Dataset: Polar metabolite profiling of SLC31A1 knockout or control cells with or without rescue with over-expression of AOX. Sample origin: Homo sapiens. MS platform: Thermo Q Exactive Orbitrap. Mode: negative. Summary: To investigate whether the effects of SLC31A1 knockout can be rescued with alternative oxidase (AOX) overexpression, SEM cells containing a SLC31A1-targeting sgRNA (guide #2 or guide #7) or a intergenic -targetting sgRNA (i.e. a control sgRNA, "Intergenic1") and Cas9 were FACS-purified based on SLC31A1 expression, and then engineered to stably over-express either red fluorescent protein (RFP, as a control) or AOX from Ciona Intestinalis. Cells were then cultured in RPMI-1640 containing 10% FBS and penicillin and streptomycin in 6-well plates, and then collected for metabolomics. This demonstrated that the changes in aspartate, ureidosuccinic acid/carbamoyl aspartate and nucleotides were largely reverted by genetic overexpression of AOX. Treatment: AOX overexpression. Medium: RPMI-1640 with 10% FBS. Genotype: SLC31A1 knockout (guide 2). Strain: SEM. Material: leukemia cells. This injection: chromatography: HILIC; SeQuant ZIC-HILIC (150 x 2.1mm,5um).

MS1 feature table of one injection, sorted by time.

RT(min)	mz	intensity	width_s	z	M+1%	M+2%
6.98	205.036	1.7e5	19	-	-	-
6.98	176.028	1.7e5	52	-	-	-
6.98	118.030	1.6e5	49	-	-	-
6.98	431.095	1.2e5	24	-	-	-
6.98	201.982	1.1e5	25	-	-	-
6.98	112.999	1.0e5	21	-	-	-
6.98	273.006	9.0e4	9	-	-	-
6.98	275.077	7.4e4	4	-	-	-
7.01	85.030	1.2e6	43	-	-	-
7.01	289.029	1.0e6	20	-	-	-
7.01	169.014	3.3e5	39	-	-	-
7.01	315.036	2.6e5	24	-	-	-
7.01	203.056	1.7e5	19	-	-	-
7.01	365.011	1.7e5	7	-	-	-
7.01	557.021	1.5e5	16	-	-	-
7.01	493.064	1.4e5	15	-	-	-
7.01	114.020	1.4e5	48	-	-	-
7.01	352.016	1.3e5	52	-	-	-
7.01	230.067	1.1e5	7	-	-	-
7.01	302.052	1.0e5	21	-	-	-
7.01	337.079	1.0e5	6	-	-	-
7.01	197.978	8.7e4	6	-	-	-
7.01	77.013	8.1e4	9	-	-	-
7.01	334.991	7.2e4	12	-	-	-
7.01	363.057	7.0e4	3	-	-	-
7.02	322.005	2.6e5	20	-	-	-
7.03	390.037	1.4e6	13	-	-	-
7.03	380.987	1.3e6	51	1	17	12
7.03	265.057	1.2e6	24	-	-	-
7.03	161.009	1.0e6	24	-	-	-
7.03	305.052	6.9e5	48	-	-	-
7.03	71.014	6.8e5	9	-	-	-
7.03	231.051	6.1e5	39	-	-	-
7.03	215.020	5.2e5	37	-	-	-
7.03	116.035	2.6e5	40	-	-	-
7.03	271.046	2.5e5	19	-	-	-
7.03	365.015	2.5e5	10	-	-	-
7.03	245.039	2.4e5	15	-	-	-
7.03	389.091	2.0e5	7	-	-	-
7.03	353.037	1.9e5	15	-	-	-
7.03	203.020	1.9e5	15	-	-	-
7.03	183.988	1.8e5	45	-	-	-
7.03	405.069	1.8e5	24	1	29	-
7.03	125.007	1.7e5	55	-	-	-
7.03	495.063	1.5e5	15	-	-	-
7.03	303.072	1.4e5	42	-	-	-
7.03	292.011	1.3e5	15	-	-	-
7.03	124.040	1.3e5	34	-	-	-
7.03	431.065	1.2e5	18	-	-	-
7.03	345.064	1.1e5	9	-	-	-
7.03	125.002	1.0e5	12	-	-	-
7.03	419.084	9.2e4	13	-	-	-
7.03	124.004	8.8e4	13	-	-	-
7.03	151.994	8.7e4	6	-	-	-
7.03	477.069	8.3e4	13	-	-	-
7.03	393.049	7.9e4	9	-	-	-
7.03	349.059	7.6e4	4	-	-	-
7.03	227.020	7.5e4	7	-	-	-
7.05	275.041	7.8e5	28	-	-	-
7.05	465.069	1.5e5	10	-	-	-
7.05	417.069	2.6e5	19	-	-	-
7.05	235.046	2.3e5	23	-	-	-
7.05	317.052	2.2e5	28	-	-	-
7.05	154.003	2.2e5	9	-	-	-
7.05	199.171	2.0e5	51	-	-	-
7.05	200.057	2.0e5	28	-	-	-
7.05	199.025	1.9e5	42	-	-	-
7.05	405.029	1.8e5	13	-	-	-
7.05	197.031	1.8e5	16	-	-	-
7.05	458.903	1.4e5	36	-	-	-
7.05	535.111	1.1e5	21	-	-	-
7.05	165.067	1.0e5	12	-	-	-
7.05	125.995	9.2e4	6	-	-	-
7.05	100.012	9.1e4	13	-	-	-
7.05	140.035	8.8e4	10	-	-	-
7.05	276.073	8.5e4	4	-	-	-
7.05	371.063	8.1e4	33	-	-	-
7.05	360.027	7.4e4	9	-	-	-
7.05	273.025	7.0e4	7	-	-	-
7.05	285.025	6.9e4	18	-	-	-
7.07	579.002	7.4e4	13	-	-	-
7.08	120.070	6.7e5	15	-	-	-
7.08	217.036	5.9e5	49	-	-	-
7.08	241.021	4.4e5	15	-	-	-
7.08	397.042	3.6e5	15	1	23	-
7.08	349.078	2.0e5	29	-	-	-
7.08	123.015	1.4e5	9	-	-	-
7.08	343.068	1.3e5	20	1	32	-
7.08	228.997	1.2e5	15	-	-	-
7.08	244.008	7.3e4	7	-	-	-
7.10	230.011	9.4e5	20	-	-	-
7.10	150.002	3.5e5	24	-	-	-
7.10	159.030	3.0e5	27	-	-	-
7.10	266.060	1.4e5	14	-	-	-
7.10	251.078	1.2e5	39	-	-	-
7.10	152.036	1.1e5	13	-	-	-
7.10	109.029	8.3e4	10	-	-	-
7.10	161.046	7.8e4	7	-	-	-
7.12	261.085	9.1e4	24	-	-	-
7.12	463.081	7.1e4	19	-	-	-
7.13	122.025	4.5e5	48	-	-	-
7.13	157.124	3.4e5	79	-	-	-
7.13	143.035	2.4e5	43	-	-	-
7.13	73.029	1.9e5	63	-	-	-
7.13	144.030	1.6e5	55	-	-	-
7.13	96.009	1.5e5	36	-	-	-
7.13	112.004	1.2e5	12	-	-	-
7.13	101.061	1.0e5	18	-	-	-
7.13	563.108	9.4e4	24	-	-	-
7.13	261.175	7.8e4	9	-	-	-
7.13	201.004	7.6e4	12	-	-	-
7.15	453.089	7.1e5	21	-	-	-
7.15	151.061	5.3e5	15	-	-	-
7.15	287.058	4.0e5	25	-	-	-
7.15	221.031	2.2e5	31	-	-	-
7.15	166.015	1.9e5	58	-	-	-
7.15	375.058	1.2e5	9	-	-	-
7.15	394.992	1.1e5	9	-	-	-
7.15	286.062	1.1e5	15	-	-	-
7.15	475.070	1.1e5	19	-	-	-
7.15	188.025	1.1e5	10	-	-	-
7.15	191.029	1.1e5	7	-	-	-
7.15	212.003	9.0e4	13	-	-	-
7.15	423.079	7.6e4	13	-	-	-
7.15	283.046	6.9e4	22	-	-	-
7.18	141.020	8.2e5	39	-	-	-
7.18	189.022	4.8e5	13	-	-	-
7.18	460.078	4.4e5	22	-	-	-
7.18	242.029	3.4e5	33	-	-	-
7.18	187.098	2.4e5	18	-	-	-
7.18	306.036	2.2e5	17	-	-	-
7.18	225.041	1.6e5	18	-	-	-
7.18	115.076	1.6e5	55	-	-	-
7.18	237.125	1.5e5	51	-	-	-
7.18	112.012	1.2e5	43	-	-	-
7.18	447.076	9.0e4	4	-	-	-
7.18	153.946	8.8e4	9	-	-	-
7.18	182.046	8.8e4	7	-	-	-
7.18	277.145	8.6e4	28	-	-	-
7.18	276.073	8.5e4	33	-	-	-
7.18	100.012	7.9e4	7	-	-	-
7.18	264.070	7.4e4	15	-	-	-
7.20	153.020	6.6e5	34	-	-	-
7.20	187.025	5.8e5	52	-	-	-
7.20	345.084	3.9e5	31	1	18	-
7.20	183.030	3.4e5	40	-	-	-
7.20	213.041	1.3e5	46	-	-	-
7.20	211.025	1.2e5	15	-	-	-
7.20	545.114	8.5e4	15	1	29	-
7.20	154.058	6.8e4	6	-	-	-
7.22	454.093	1.4e5	18	-	-	-
7.22	471.100	1.0e5	28	-	-	-
7.22	261.039	8.4e4	22	-	-	-
7.23	201.041	1.1e6	52	-	-	-
7.23	218.036	9.0e5	15	-	-	-
7.23	243.051	8.6e5	42	-	-	-
7.23	259.046	8.3e5	44	-	-	-
7.23	351.012	7.5e5	64	-	-	-
7.23	182.995	3.2e5	57	-	-	-
7.23	469.084	2.9e5	21	1	18	-
7.23	261.076	2.2e5	10	-	-	-
7.23	260.054	1.7e5	12	-	-	-
7.23	216.015	1.4e5	54	-	-	-
7.23	279.036	1.4e5	17	-	-	-
7.23	160.025	1.3e5	45	-	-	-
7.23	154.996	1.1e5	12	-	-	-
7.23	185.046	8.7e4	16	-	-	-
7.23	170.010	7.9e4	10	-	-	-
7.23	230.987	7.1e4	4	-	-	-
7.25	87.009	9.3e5	31	-	-	-
7.25	127.004	9.3e5	30	-	-	-
7.25	531.117	6.1e5	22	1	24	8
7.25	233.048	4.3e5	21	-	-	-
7.25	170.994	4.2e5	28	-	-	-
7.25	304.037	4.1e5	24	-	-	-
7.25	297.047	3.5e5	15	-	-	-
7.25	374.079	2.9e5	22	-	-	-
7.25	107.024	2.7e5	21	-	-	-
7.25	214.036	2.2e5	21	-	-	-
7.25	376.078	2.0e5	16	-	-	-
7.25	530.121	1.6e5	21	-	-	-
7.25	129.056	1.5e5	51	-	-	-
7.25	127.040	1.5e5	46	-	-	-
7.25	155.035	1.2e5	54	-	-	-
7.25	105.048	1.2e5	6	-	-	-
7.25	156.996	1.1e5	7	-	-	-
7.25	97.029	1.1e5	9	-	-	-
7.25	253.003	9.9e4	6	-	-	-
7.25	157.051	9.5e4	21	-	-	-
7.25	169.008	8.5e4	18	-	-	-
7.25	347.026	8.4e4	31	-	-	-
7.25	573.092	7.5e4	33	-	-	-
7.28	180.067	1.1e6	15	-	-	-
7.28	113.024	5.6e5	51	-	-	-
7.28	121.041	9.5e4	18	-	-	-
7.28	185.082	7.7e4	10	-	-	-
7.30	190.094	1.5e6	16	-	-	-
7.30	164.989	5.7e5	45	-	-	-
7.30	406.044	2.0e5	29	-	-	-
7.30	256.237	1.2e5	60	-	-	-
7.30	189.091	1.1e5	7	-	-	-
7.30	142.051	1.0e5	34	-	-	-
7.30	170.046	8.2e4	16	-	-	-
7.32	375.075	1.1e6	21	-	-	-
7.32	425.058	2.0e5	18	-	-	-
7.32	449.057	1.0e5	15	1	14	-
7.32	468.101	7.5e4	26	-	-	-
7.33	257.031	1.4e6	21	1	15	-
7.33	206.031	1.3e6	31	1	7	-
7.33	487.095	3.2e5	27	-	-	-
7.33	193.036	3.2e5	46	-	-	-
7.33	476.086	3.1e5	24	1	24	31
7.33	393.068	1.6e5	28	1	11	-
7.33	181.070	1.4e5	13	-	-	-
7.33	398.059	1.2e5	25	-	-	-
7.33	475.089	1.1e5	15	-	-	-
7.33	301.069	9.9e4	13	-	-	-
7.33	232.052	9.7e4	30	-	-	-
7.33	202.044	9.1e4	12	-	-	-
7.33	225.004	8.8e4	9	-	-	-
7.33	153.947	8.5e4	15	-	-	-
7.33	503.087	8.0e4	21	-	-	-
7.35	251.041	8.4e4	24	-	-	-
7.35	71.014	4.7e5	9	-	-	-
7.35	143.108	2.8e5	75	-	-	-
7.35	154.003	1.8e5	17	-	-	-
7.35	157.087	1.2e5	45	-	-	-
7.35	140.035	1.2e5	33	-	-	-
7.35	131.017	1.1e5	9	-	-	-
7.35	244.055	9.7e4	36	-	-	-
7.35	784.156	9.7e4	10	-	-	-
7.35	139.998	9.2e4	7	-	-	-
7.35	151.994	9.1e4	35	-	-	-
7.35	112.040	8.8e4	7	-	-	-
7.35	256.023	7.3e4	9	-	-	-
7.35	367.990	6.8e4	31	-	-	-
7.37	586.994	4.8e5	4	-	-	-
7.37	588.993	7.5e4	6	-	-	-
7.38	128.035	1.4e6	27	-	-	-
7.38	229.987	1.3e6	3	-	-	-
7.38	308.981	5.7e5	3	1	10	-
7.38	276.988	4.0e5	3	1	17	-
7.38	275.014	3.3e5	5	-	-	-
7.38	362.994	3.0e5	4	-	-	-
7.38	275.980	2.7e5	3	-	-	-
7.38	260.993	2.7e5	3	1	12	-
7.38	394.992	2.5e5	8	-	-	-
7.38	303.975	2.2e5	3	-	-	-
7.38	273.977	2.1e5	3	-	-	-
7.38	105.023	1.9e5	14	-	-	-
7.38	228.013	1.8e5	4	-	-	-
7.38	171.103	1.7e5	57	-	-	-
7.38	227.202	1.5e5	8	-	-	-
7.38	129.092	1.2e5	36	-	-	-
7.38	135.986	1.2e5	6	-	-	-
7.38	261.981	1.2e5	4	-	-	-
7.38	84.009	1.2e5	6	-	-	-
7.38	135.945	1.0e5	25	-	-	-
7.38	275.002	9.1e4	16	-	-	-
7.38	321.986	8.9e4	3	-	-	-
7.38	167.035	8.4e4	8	-	-	-
7.38	274.057	8.2e4	20	-	-	-
7.38	410.058	7.7e4	9	-	-	-
7.38	245.015	7.6e4	3	-	-	-
7.38	269.030	7.2e4	33	-	-	-
7.38	161.046	7.1e4	18	-	-	-
7.40	149.046	6.9e5	22	-	-	-
7.40	320.044	2.0e5	22	-	-	-
7.40	323.044	1.8e5	18	-	-	-
7.40	166.055	1.7e5	45	-	-	-
7.40	185.987	9.9e4	34	-	-	-
7.40	185.082	9.8e4	8	-	-	-
7.40	100.988	9.1e4	11	-	-	-
7.40	172.958	7.8e4	8	-	-	-
7.43	143.072	1.3e5	51	-	-	-
7.43	251.998	9.2e4	17	-	-	-
7.43	170.010	7.6e4	8	-	-	-
7.45	593.119	1.5e5	18	1	23	-
7.45	474.087	1.4e5	21	-	-	-
7.45	479.085	2.7e5	31	-	-	-
7.45	125.024	2.5e5	51	-	-	-
7.45	325.998	1.6e5	21	-	-	-
7.45	575.109	1.5e5	21	1	46	-
7.45	523.075	1.2e5	21	-	-	-
7.45	168.013	1.0e5	26	-	-	-
7.48	162.041	8.8e5	35	-	-	-
7.48	183.000	4.5e5	42	-	-	-
7.48	366.997	1.9e5	21	-	-	-
7.48	100.040	1.8e5	43	-	-	-
7.48	199.991	1.6e5	46	-	-	-
7.48	198.986	1.3e5	35	-	-	-
7.48	404.044	1.0e5	14	-	-	-
7.48	212.003	9.1e4	17	-	-	-
7.48	294.083	7.9e4	12	-	-	-
7.48	224.003	7.8e4	15	-	-	-
7.48	515.089	7.6e4	24	-	-	-
7.48	125.002	7.2e4	6	-	-	-
7.50	74.025	2.5e5	63	-	-	-
7.50	93.035	1.8e5	39	-	-	-
7.50	130.051	1.7e5	43	-	-	-
7.50	270.946	1.1e5	9	-	-	-
7.50	475.092	1.1e5	20	-	-	-
7.50	272.944	9.2e4	11	-	-	-
7.50	136.994	8.0e4	11	-	-	-
7.50	451.092	7.2e4	6	-	-	-
7.52	403.061	3.4e5	14	1	19	-
7.52	382.064	3.0e5	18	-	-	-
7.52	401.057	2.1e5	42	-	-	-
7.53	364.054	1.7e5	15	-	-	-
7.53	301.057	1.4e5	23	-	-	-
7.53	571.077	1.3e5	11	-	-	-
7.53	135.986	1.2e5	9	-	-	-
7.53	205.036	9.6e4	14	-	-	-
7.53	123.015	8.1e4	12	-	-	-
7.53	129.031	7.3e4	8	-	-	-
7.53	284.268	7.1e4	5	-	-	-
7.55	138.986	1.3e6	6	-	-	-
7.55	123.999	1.1e6	8	-	-	-
7.55	229.987	9.9e5	3	-	-	-
7.55	350.976	6.3e5	3	-	-	-
7.55	189.052	2.3e5	30	-	-	-
7.55	110.025	2.3e5	61	-	-	-
7.55	375.058	2.0e5	17	-	-	-
7.55	275.980	1.5e5	5	-	-	-
7.55	96.977	1.4e5	39	-	-	-
7.55	151.997	1.4e5	18	-	-	-
7.55	118.015	1.4e5	36	-	-	-
7.55	303.975	1.3e5	5	-	-	-
7.55	157.014	1.2e5	40	-	-	-
7.55	505.065	9.7e4	23	-	-	-
7.55	109.029	9.3e4	12	-	-	-
7.55	211.025	9.1e4	11	-	-	-
7.55	192.052	8.9e4	8	-	-	-
7.55	246.006	8.4e4	6	-	-	-
7.55	169.008	8.2e4	14	-	-	-
7.58	229.036	2.9e5	24	-	-	-
7.58	95.980	2.1e5	41	-	-	-
7.58	381.079	1.7e5	18	-	-	-
7.58	381.031	1.2e5	21	-	-	-
7.58	201.982	1.1e5	17	-	-	-
7.58	379.069	9.9e4	15	-	-	-
7.58	170.046	9.7e4	18	-	-	-
7.58	304.049	9.1e4	18	-	-	-
7.58	388.089	8.4e4	14	-	-	-
7.58	505.103	8.0e4	11	-	-	-
7.58	154.048	6.9e4	8	-	-	-
7.60	432.084	3.9e5	12	-	-	-
7.60	477.070	3.8e5	12	1	23	-
7.60	331.049	2.0e5	31	-	-	-
7.60	351.075	1.5e5	11	-	-	-
7.60	378.049	4.2e5	11	1	20	-
7.60	419.085	3.6e5	20	-	-	-
7.60	91.022	3.5e5	46	-	-	-
7.60	127.999	3.4e5	55	-	-	-
7.60	219.176	2.5e5	49	-	-	-
7.60	390.049	2.2e5	12	-	-	-
7.60	495.080	2.2e5	12	1	29	11
7.60	377.053	2.1e5	11	-	-	-
7.60	437.074	1.8e5	9	-	-	-
7.60	361.058	1.6e5	12	-	-	-
7.60	262.057	1.3e5	15	-	-	-
7.60	390.077	1.2e5	20	-	-	-
7.60	197.996	1.2e5	8	-	-	-
7.60	349.059	1.2e5	26	-	-	-
7.60	297.883	1.2e5	6	-	-	-
7.60	345.028	1.2e5	12	-	-	-
7.60	421.080	1.2e5	9	-	-	-
7.60	475.055	1.1e5	8	-	-	-
7.60	100.988	1.1e5	6	-	-	-
7.60	485.078	1.0e5	17	-	-	-
7.60	389.053	8.0e4	10	-	-	-
7.60	359.043	7.5e4	11	-	-	-
7.60	255.063	6.9e4	11	-	-	-
7.62	295.885	1.1e5	8	-	-	-
7.62	272.089	8.3e4	11	-	-	-
7.63	191.039	7.3e5	26	1	22	-
7.63	165.020	3.7e5	48	-	-	-
7.63	76.970	3.6e5	39	-	-	-
7.63	263.041	3.0e5	27	-	-	-
7.63	160.992	1.7e5	15	-	-	-
7.63	445.100	1.6e5	20	1	16	-
7.63	332.071	1.1e5	21	-	-	-
7.63	305.069	9.9e4	9	-	-	-
7.63	321.065	9.2e4	11	-	-	-
7.63	391.069	7.7e4	7	-	-	-
7.63	357.057	7.1e4	4	-	-	-
7.65	87.009	1.1e6	26	-	-	-
7.65	381.049	7.7e5	14	1	16	-
7.65	276.041	6.6e5	15	-	-	-
7.65	362.042	6.4e5	12	-	-	-
7.65	191.056	5.6e5	11	-	-	-
7.65	363.075	5.6e5	9	1	12	-
7.65	362.055	5.2e5	9	-	-	-
7.65	71.014	4.7e5	17	-	-	-
7.65	106.996	4.3e5	76	-	-	-
7.65	380.053	2.5e5	11	-	-	-
7.65	395.064	1.9e5	11	-	-	-
7.65	449.075	1.8e5	12	-	-	-
7.65	362.079	1.6e5	8	-	-	-
7.65	465.070	1.5e5	13	-	-	-
